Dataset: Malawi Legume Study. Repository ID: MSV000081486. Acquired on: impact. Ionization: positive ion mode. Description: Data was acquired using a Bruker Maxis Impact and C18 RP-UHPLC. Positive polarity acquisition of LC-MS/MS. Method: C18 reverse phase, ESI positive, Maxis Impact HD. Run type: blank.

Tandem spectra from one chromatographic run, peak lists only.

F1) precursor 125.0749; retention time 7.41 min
116.9725:100 116.9586:78 108.0328:73 97.0781:62

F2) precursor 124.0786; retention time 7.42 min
84.0442:100 83.0606:76 77.0390:69

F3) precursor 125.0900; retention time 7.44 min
84.0441:100 83.0616:71 84.9627:49 115.9676:32 116.9750:31

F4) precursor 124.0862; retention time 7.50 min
124.0882:100 107.0569:2

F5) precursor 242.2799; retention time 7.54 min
186.1020:100 85.1038:85 184.8894:81 224.1643:77 107.9670:73 202.1317:65

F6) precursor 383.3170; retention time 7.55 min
383.3177:100 305.1051:14 247.1332:13 79.0565:12 301.2190:10 266.8268:10 325.3291:9 83.0843:8 293.1555:8 381.2995:8 140.0702:7 177.0873:7 297.2077:7 315.9108:7

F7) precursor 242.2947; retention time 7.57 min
201.9135:100

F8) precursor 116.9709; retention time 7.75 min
116.9734:100 76.9317:43 74.9375:35 92.9492:25 103.9402:23

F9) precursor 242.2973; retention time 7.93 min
80.9485:100 87.9804:96 170.0387:83

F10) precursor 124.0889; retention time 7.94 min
124.0878:100 115.9635:3 116.9669:2 105.9765:1 101.9519:1 107.0671:1 83.0602:1

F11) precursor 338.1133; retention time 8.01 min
338.1090:100 184.8893:19 167.1520:18 297.8315:14 167.0967:10 315.0335:10 290.8849:9 223.0934:8

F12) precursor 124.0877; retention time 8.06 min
124.0876:100 83.0586:3 84.0452:2 116.9687:1

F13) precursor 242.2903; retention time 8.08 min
158.9654:100 150.0699:73 165.0903:69

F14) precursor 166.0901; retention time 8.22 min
124.0870:100 148.0871:17 125.0654:17 125.0973:16 123.0942:11 150.0659:10

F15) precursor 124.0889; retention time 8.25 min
124.0871:100 116.9712:2 107.0658:2 84.0339:1 84.0435:1

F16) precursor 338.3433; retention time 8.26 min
338.3402:100 303.3077:14 226.2184:13 321.3187:13 97.1030:12 184.1713:12 240.2361:10 100.0788:10 83.0834:9 135.1139:8 198.1907:7 268.2521:7 254.2877:7 152.1544:7

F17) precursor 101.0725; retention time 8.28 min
101.0726:100 98.0044:6

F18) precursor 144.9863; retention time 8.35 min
121.9660:100 144.9895:21 131.9564:12 127.0860:11 104.0473:8 103.9547:6 133.9631:6 118.9668:5

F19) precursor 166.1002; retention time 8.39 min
166.0979:100 124.0874:38 148.0855:10 125.0773:8 127.0989:5 108.0122:5 83.0635:3 138.0564:3 103.0537:2 123.0657:2

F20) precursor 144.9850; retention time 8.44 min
121.9661:100 144.9827:26 131.9622:13 85.0418:11 123.9638:7 105.0192:7 86.0996:6 88.0482:6 84.9539:4 122.9671:4 131.9201:4 118.9677:4

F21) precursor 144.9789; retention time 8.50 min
121.9669:100 144.9821:27 131.9608:15 122.9688:5 85.0403:4 104.0476:3 121.9019:3 117.9606:3

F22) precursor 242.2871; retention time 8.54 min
184.8893:100 177.0913:84 200.0449:69 195.0858:57 107.9683:55 227.1640:53 162.0916:51 85.1009:47 167.1432:47 135.9714:41 218.0132:35 210.8834:33

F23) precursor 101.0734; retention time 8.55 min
101.0703:100 100.1117:11 100.0748:10

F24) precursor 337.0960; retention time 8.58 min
184.8899:100 129.0663:61 177.0620:45 140.0667:41 156.1438:41 169.0302:41 291.2420:41 184.0843:39 276.8860:39 115.9696:35 221.1584:35 291.1692:35 331.2116:31

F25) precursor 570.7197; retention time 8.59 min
570.7197:100 117.0905:18 215.1361:14 352.8055:12 568.5632:11 297.2175:11 286.8567:10 80.9467:9 248.1621:9 300.2719:9 247.8364:9 480.7836:9 184.8937:8 300.3015:8

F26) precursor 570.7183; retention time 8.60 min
570.7206:100 568.5688:8 117.0946:6 175.1312:5 186.1181:5 567.5275:5 551.0524:4 564.4094:4 215.1401:4 478.7912:4 352.8361:3 81.0309:3 234.1319:3 240.0229:3

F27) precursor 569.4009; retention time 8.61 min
184.8853:100 371.7487:94 140.9860:76 561.6016:69 244.1723:67 302.2099:63 531.3170:61 169.1104:59 346.7942:59 440.0844:59 567.3174:57 87.0477:52 117.0924:52 311.3203:52

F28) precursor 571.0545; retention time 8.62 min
571.0565:100 117.0938:8 186.1246:6 568.5662:6 247.8294:5 255.1562:4 215.1429:4 354.9848:4 248.1622:4 569.3052:4 281.2271:4 242.2941:3 265.1926:3 505.3395:3

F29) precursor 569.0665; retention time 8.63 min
186.1259:100 282.2827:48 566.5648:46 215.1485:44 158.9716:38 567.3389:38 371.2409:35 310.3123:34 555.9179:34 565.5630:32 117.0903:31 557.7950:30 427.3180:29 247.8285:28

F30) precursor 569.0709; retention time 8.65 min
215.1456:100 273.1848:91 566.5701:85 81.0301:83 310.3172:63 117.0937:61 186.1267:53 327.3226:51 282.2716:49 282.2932:49 565.5477:49 185.1198:47 226.9546:47 233.1760:46

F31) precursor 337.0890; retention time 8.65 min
95.0874:100 335.0282:79 173.9883:76 249.1476:70 97.0997:67 310.8929:67 80.9515:64 335.2157:61 242.8403:55

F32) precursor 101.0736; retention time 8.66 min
101.0709:100 99.0550:7 98.0074:5

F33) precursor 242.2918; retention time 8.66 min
85.1013:100 184.8942:90 149.1364:65 152.1550:36 197.0528:36 187.0003:26 122.0636:24

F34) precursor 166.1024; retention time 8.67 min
166.0999:100 124.0877:81 125.0703:7 107.0617:5 125.0898:5 149.0679:4 84.0461:4

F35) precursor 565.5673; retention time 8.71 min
310.3123:100 565.5616:68 282.2771:58 327.3331:45 299.3067:38 352.7998:24 563.3816:21 81.0305:20 322.1992:18 331.2044:15 283.2777:14 563.4907:14 267.1762:13 563.3451:13

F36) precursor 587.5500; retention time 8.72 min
587.5544:100 158.9633:6 293.2060:5 80.9472:5 361.0561:4 526.3090:4 140.0437:4 219.1731:4 143.1011:3 544.2800:3 252.9535:3 446.1734:3 162.9045:3 226.9568:3

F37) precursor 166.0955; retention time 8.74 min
166.0965:100 124.0884:79 125.0857:19 163.8343:7 83.0614:6 141.0633:6 121.0627:5 148.0918:5 151.0096:5 123.0806:4 149.0842:4

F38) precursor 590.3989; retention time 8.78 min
587.5496:100 590.4025:75 588.5522:61 186.1224:6 117.0911:5 226.9541:4 81.0329:4 588.4153:4 247.8301:4 80.9476:3 190.9020:3 587.4406:3 244.1702:3 487.3268:3

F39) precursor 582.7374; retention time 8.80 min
117.0884:100 184.8927:60 81.0310:59 215.1456:50 243.1658:46 340.3578:42 438.2824:42 267.1803:40 80.9495:38 244.2054:37 247.8417:35 360.7596:35 331.2288:34 565.5024:34

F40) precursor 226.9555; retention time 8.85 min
90.9763:100 158.9671:22 140.9410:9 91.9801:8 95.0847:6 161.9483:6 182.8922:5

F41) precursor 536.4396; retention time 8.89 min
536.4367:100 444.3805:22 159.1168:21 195.1176:19 119.0846:16 131.0862:16 194.1111:16 123.1165:16 143.0858:14 157.1015:13 445.3748:13 169.1033:13 184.8820:12 282.2823:12

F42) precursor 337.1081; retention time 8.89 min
337.1069:100 335.3647:11 149.1377:7 136.9671:6 169.0302:6 335.2202:6 80.9495:6 252.8673:6 167.0859:5 198.9937:4

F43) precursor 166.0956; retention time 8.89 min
166.0985:100 124.0889:92 148.0889:17 125.0857:9 84.0467:7 83.0592:5 125.0698:5 126.0299:4 149.0675:4 151.0051:4 111.0763:4 122.0869:4 120.9462:3 107.0576:3

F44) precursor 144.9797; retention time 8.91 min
121.9664:100 131.9617:11 123.9656:4 85.0390:3 122.9692:3 92.9333:2 86.0458:1 119.9682:1

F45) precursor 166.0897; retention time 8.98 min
124.0876:100 125.0833:20 124.0653:11 126.0775:9 152.9639:8 125.0567:7 83.0662:6 151.0097:6 124.0519:6 107.0610:6 85.0395:5 123.0940:5 109.0842:5

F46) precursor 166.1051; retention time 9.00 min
124.0878:100 125.0940:9 148.0886:7 149.0801:7 124.1147:4 125.0392:3 84.0465:3 151.0107:3

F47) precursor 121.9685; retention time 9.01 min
121.9659:100 122.0941:25 121.1097:16 122.0681:16 122.1265:13

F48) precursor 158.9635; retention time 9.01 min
90.9775:100 117.9552:10 83.0878:8 119.9618:5 158.9642:4

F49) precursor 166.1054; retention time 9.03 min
124.0886:100 125.0893:11 125.0743:6 149.1052:5 120.0630:4 149.0865:4 115.9667:3 148.0933:3 150.0625:3 84.0437:3 83.0862:3

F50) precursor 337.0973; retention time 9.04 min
335.1801:100 99.0844:97 335.2084:83 165.8816:77 333.8230:73 309.8967:70 202.9977:67 261.0983:63

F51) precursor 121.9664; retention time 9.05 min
121.9671:100 81.0556:27 98.9445:24 83.0617:21

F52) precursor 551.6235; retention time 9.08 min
298.3483:100 264.9969:20 350.8036:17 401.1183:17 211.1323:16 216.9324:15 121.0233:15 243.2135:14 326.8909:14 133.0872:14 240.1567:14 247.1207:14 383.0999:14 525.4191:14

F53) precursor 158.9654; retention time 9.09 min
90.9784:100 158.9649:15 108.9923:14 135.9737:6

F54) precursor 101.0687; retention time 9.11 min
101.0713:100 83.0866:8 98.0080:4

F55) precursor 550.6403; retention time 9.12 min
298.3497:100 351.9176:17 438.7024:17 299.3375:15 221.0569:13 502.8648:13 80.9443:13 295.9068:13 316.2038:13 548.6217:12 213.0497:12 216.9068:12 414.9588:12 300.9630:11

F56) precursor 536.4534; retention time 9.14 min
444.3779:100 445.3758:68 95.0888:40 185.1326:37 183.1191:31 105.0714:31 346.2580:31 145.1056:30 241.1959:29 81.0722:28 197.1276:28 135.1112:27 203.1853:26 213.9308:26

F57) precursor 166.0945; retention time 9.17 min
124.0875:100 125.0812:27 85.0455:8 84.0546:7 123.0778:6 107.0575:6 148.0909:4 125.0413:3 126.0674:3

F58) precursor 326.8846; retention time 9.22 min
90.9765:100 158.9669:37 279.8998:9 261.8990:7 258.8854:6 259.8906:5 263.8919:5 264.8949:5 190.0831:5 227.0721:5 226.9244:4 238.8548:4 307.1225:4 162.9110:4

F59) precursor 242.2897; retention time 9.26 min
85.1008:100 135.9909:26 107.9601:23 195.9778:20 202.1599:17 200.9373:16

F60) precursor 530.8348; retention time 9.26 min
226.9514:100 184.8899:16 228.9809:16 192.8984:14 183.1194:13 191.9025:12 172.1337:10 223.0939:10 207.1112:9 87.0437:8 284.8127:8 190.9064:8 209.9146:8 159.1060:7

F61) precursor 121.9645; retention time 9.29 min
121.9660:100 103.9604:23 110.0147:12

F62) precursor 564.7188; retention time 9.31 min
564.7246:100 226.9495:89 158.9650:83 310.3107:71 562.3188:68 561.3173:44 282.2780:32 311.3147:31 90.9771:26 562.3763:26 561.5132:23 202.9018:22 327.3360:21 352.2014:21

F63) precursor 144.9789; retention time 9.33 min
121.9675:100 144.9826:33 131.9631:12 123.9644:7 102.1144:2 85.0386:2 104.0446:1 122.0250:1 117.9766:1

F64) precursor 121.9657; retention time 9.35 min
121.9668:100

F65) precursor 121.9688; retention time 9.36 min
121.9669:100 80.9404:14 107.0737:12

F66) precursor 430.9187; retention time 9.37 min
226.9535:100 90.9773:37 429.3178:28 428.3197:17 226.9195:13 190.9005:13 227.9527:10 158.9664:10 179.1001:9 428.7255:9 208.9151:8 295.1195:7 376.1979:7 429.2313:7

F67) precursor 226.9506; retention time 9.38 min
90.9776:100 158.9648:42 159.9635:7 117.9823:6 137.9866:5 186.9902:5 161.9743:5 111.1170:5 148.0891:5 173.1077:4 182.8940:3 202.9933:3 112.1153:3

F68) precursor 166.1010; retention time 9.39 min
166.0979:100 124.0872:97 83.0621:7 125.0712:7 147.0914:5 126.0664:5 81.0465:4 94.0639:3 126.0909:3 148.0862:3 121.0532:3 123.0789:3 79.0547:2 84.0480:2

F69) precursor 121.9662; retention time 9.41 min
121.9677:100 107.0643:9 96.0766:5 103.9558:4

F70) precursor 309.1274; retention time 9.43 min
309.1313:100 90.9751:17 242.8449:12 158.9611:10 180.0779:9 185.1932:9 168.0351:7 107.9633:7 140.0664:7 250.9111:7 208.0747:7 152.0095:6 187.8018:6 224.8536:5

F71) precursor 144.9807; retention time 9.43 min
121.9663:100 144.9823:23 131.9619:17 123.9657:4 117.9802:2 123.9454:2 116.9723:2 124.1052:1 98.9505:1 119.9778:1

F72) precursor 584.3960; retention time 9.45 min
582.3660:100 584.3966:74 582.8696:41 226.9512:35 80.9527:32 216.9256:23 170.0267:23 117.0916:21 90.9698:17 156.0979:16 215.0855:16 487.3326:16 337.8545:15 539.8959:15

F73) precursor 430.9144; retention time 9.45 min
226.9523:100 90.9779:47 429.3177:32 429.2895:20 132.9901:12 428.4738:9 192.9072:9 172.9803:8 241.0461:8 429.1601:8 429.2105:8 296.2438:8 158.9673:8 228.9618:7

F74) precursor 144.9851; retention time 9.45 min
121.9668:100 144.9826:19 131.9613:13 123.9654:4 85.0420:2 122.9586:1 133.9621:1 86.0621:1

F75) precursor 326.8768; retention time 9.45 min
90.9773:100 158.9665:85 283.1519:13 162.9032:9 190.0219:8 325.1827:7 190.9024:6 257.0705:6 146.9159:6 241.8600:6 121.0733:6 196.0497:6 191.0210:5 234.0578:5

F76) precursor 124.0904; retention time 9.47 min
124.0879:100 83.0602:2 84.0662:1 84.0475:1

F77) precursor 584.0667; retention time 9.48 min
584.0655:100 582.3669:54 80.9503:18 90.9817:18 195.9705:15 276.9443:13 147.1157:12 553.3930:12 581.2926:12 158.9657:11 268.9701:11 581.4271:11 303.9514:11 448.1105:11

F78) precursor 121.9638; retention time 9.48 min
121.9666:100 122.0959:21 122.0592:21 120.9805:9 121.0619:8 120.9708:7

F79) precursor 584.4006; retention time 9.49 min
584.3964:100 582.3688:26 582.8758:17 184.8910:9 177.0039:7 399.9028:5 399.9345:5 530.6223:5 418.9299:5 80.9489:5 346.0941:5 418.7871:5 334.9540:5 548.3264:5

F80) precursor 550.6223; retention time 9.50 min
298.3441:100 80.9487:51 90.9785:46 296.3331:44 216.9300:34 269.2458:31 354.7698:31 416.0327:27 302.8266:26 127.0800:25 393.7257:24 547.3464:24 158.9697:23 270.9613:21

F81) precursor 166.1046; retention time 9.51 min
124.0881:100 148.0860:15 84.0463:9 125.0751:6 98.0794:4 102.0564:4 83.0625:4 89.9347:4 127.0460:4 123.0936:3 123.9543:3

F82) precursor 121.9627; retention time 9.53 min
121.9657:100 94.0650:8 98.9504:8

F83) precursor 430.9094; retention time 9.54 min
226.9511:100 429.2764:37 90.9761:31 429.3201:23 362.9319:22 294.9437:20 428.3068:16 158.9657:13 227.9620:10 140.0736:9 184.8991:9 252.3128:8 388.8494:8 263.2445:8

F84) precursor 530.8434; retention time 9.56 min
226.9517:100 90.9774:34 158.9648:27 168.0424:11 528.5507:10 181.1025:8 169.0988:8 227.9545:8 87.9780:8 368.9484:8 386.9710:8 182.1068:7 190.8931:7 228.9569:7

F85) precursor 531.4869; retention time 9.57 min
531.4845:100 226.9493:67 158.9640:24 90.9763:11 184.8904:8 133.1076:6 444.3598:6 191.0188:5 337.1231:5 420.7848:5 221.1362:4 529.6037:4 436.9370:4 258.0158:4

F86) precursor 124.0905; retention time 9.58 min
124.0879:100 83.0603:3 84.0548:1 84.0819:1

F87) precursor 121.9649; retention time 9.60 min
121.9675:100 122.0988:18 122.0712:10

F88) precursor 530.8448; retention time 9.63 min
226.9539:100 158.9657:23 90.9773:14 227.9519:12 258.9986:10 438.6548:9 190.8998:8 529.2725:8 191.0302:7 228.9554:7 147.1616:6 308.0393:6 209.1425:6 348.9740:6

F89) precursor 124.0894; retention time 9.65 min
124.0877:100 83.0618:1

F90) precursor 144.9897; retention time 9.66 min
121.9660:100 131.9634:12 123.9667:4 116.9729:2 130.0253:1

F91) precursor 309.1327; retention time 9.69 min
309.1342:100 90.9749:20 119.0632:14 140.8998:11 242.8400:11 82.9445:10 242.9351:10 307.2065:10 307.1080:9 213.9641:8 307.1837:8 184.9828:7 262.9893:7 182.0857:7
